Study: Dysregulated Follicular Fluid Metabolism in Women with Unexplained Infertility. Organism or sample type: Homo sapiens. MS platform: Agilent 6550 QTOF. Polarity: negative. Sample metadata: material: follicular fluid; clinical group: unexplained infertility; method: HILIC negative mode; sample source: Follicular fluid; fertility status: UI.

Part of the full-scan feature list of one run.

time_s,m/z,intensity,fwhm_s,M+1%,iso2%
1057,168.9460,6.0e2,26,-,-
1057,230.8452,4.2e2,17,-,-
1058,171.0193,4.8e2,15,-,-
1059,248.0406,4.6e2,16,-,-
1059,230.8809,4.2e2,46,-,-
1059,270.7979,2.8e2,10,-,-
1061,140.9171,5.8e2,57,-,-
1061,325.0178,2.8e2,14,-,-
1063,297.1006,5.3e2,11,-,-
1063,198.9343,4.1e2,14,-,-
1063,413.9358,3.4e2,27,-,-
1065,154.9586,9.4e2,25,-,-
1065,123.0080,5.5e2,83,-,-
1065,194.8722,5.0e2,11,-,-
1065,114.9889,4.9e2,29,-,-
1065,102.9508,4.4e2,18,-,-
1065,372.9059,2.7e2,24,-,-
1067,218.8088,5.1e2,51,-,-
1070,178.8242,6.5e2,33,-,-
1070,165.9032,4.8e2,21,-,-
1070,299.8219,4.3e2,47,-,-
1070,278.9416,3.8e2,17,-,-
1070,253.0211,3.4e2,17,-,-
1072,315.8332,6.3e2,46,-,-
1072,177.0198,5.5e2,15,-,-
1072,119.0173,2.5e2,7,-,-
1074,301.8852,4.4e2,32,-,-
1076,172.9572,7.7e2,91,-,-
1076,224.8399,5.6e2,29,-,-
1076,258.9206,5.3e2,47,-,-
1078,134.8936,9.3e2,101,-,-
1078,129.8923,5.9e2,19,-,-
1078,190.9292,3.9e2,14,-,-
1078,111.0092,3.6e2,24,-,-
1078,210.8409,3.4e2,14,-,-
1080,198.9544,9.3e2,37,-,-
1080,143.8657,5.9e2,46,-,-
1080,311.8822,3.4e2,7,-,-
1081,141.8685,8.8e2,67,-,-
1081,152.8831,5.7e2,49,-,-
1081,206.8209,4.7e2,17,-,-
1084,203.8316,7.6e2,57,-,-
1084,177.0409,6.9e2,22,-,-
1084,196.8680,4.3e2,10,-,-
1086,121.0293,5.9e2,11,-,-
1086,151.9185,5.1e2,97,-,-
1086,113.0233,4.8e2,12,-,-
1086,320.7437,4.7e2,23,-,-
1086,317.8295,4.6e2,45,-,-
1088,314.8726,5.5e2,19,-,-
1088,220.9275,5.2e2,78,-,-
1088,286.9410,4.4e2,16,-,-
1091,120.9359,7.0e2,48,-,-
1091,136.8650,4.7e2,7,-,-
1091,279.8567,4.2e2,26,-,-
1091,297.1012,3.8e2,15,-,-
1091,268.9652,3.5e2,20,-,-
1091,126.9033,3.4e2,11,-,-
1093,270.7991,5.8e2,11,-,-
1093,172.9262,4.9e2,17,-,-
1093,146.9609,4.4e2,33,-,-
1093,102.9561,4.0e2,13,-,-
1093,136.8891,4.0e2,16,-,-
1093,104.9571,3.9e2,14,-,-
1094,330.9201,8.5e2,78,-,-
1094,264.7793,6.8e2,31,-,-
1094,310.8809,6.4e2,59,-,-
1094,148.9484,6.4e2,68,-,-
1094,202.0529,5.2e2,14,-,-
1094,182.9873,3.8e2,19,-,-
1094,201.8799,3.4e2,21,-,-
1094,316.8775,3.3e2,30,-,-
1094,166.8645,3.1e2,21,-,-
1096,296.9083,5.8e2,43,-,-
1096,224.8415,5.6e2,30,-,-
1096,346.8916,5.0e2,54,-,-
1096,230.8458,3.8e2,15,-,-
1098,156.9514,7.9e2,12,-,-
1100,203.8317,6.9e2,52,-,-
1100,218.8097,6.1e2,20,-,-
1100,150.9800,5.7e2,18,-,-
1100,264.9907,4.0e2,16,-,-
1100,311.8845,3.6e2,10,-,-
1100,263.8876,3.3e2,10,-,-
1100,157.8651,2.6e2,10,-,-
1101,146.9378,3.1e2,16,-,-
1103,260.7873,8.1e2,68,-,-
1103,266.7983,6.4e2,7,-,-
1103,183.9131,5.7e2,40,-,-
1103,232.9263,5.5e2,19,-,-
1103,320.7424,4.6e2,48,-,-
1103,406.9023,4.4e2,65,-,-
1103,188.9968,3.7e2,13,-,-
1103,152.8578,3.4e2,12,-,-
1104,198.9535,8.5e2,26,-,-
1104,140.9177,7.7e2,39,-,-
1104,110.9073,7.0e2,81,-,-
1104,204.9593,4.4e2,10,-,-
1105,150.9829,6.9e2,26,-,-
1105,214.9265,5.7e2,45,-,-
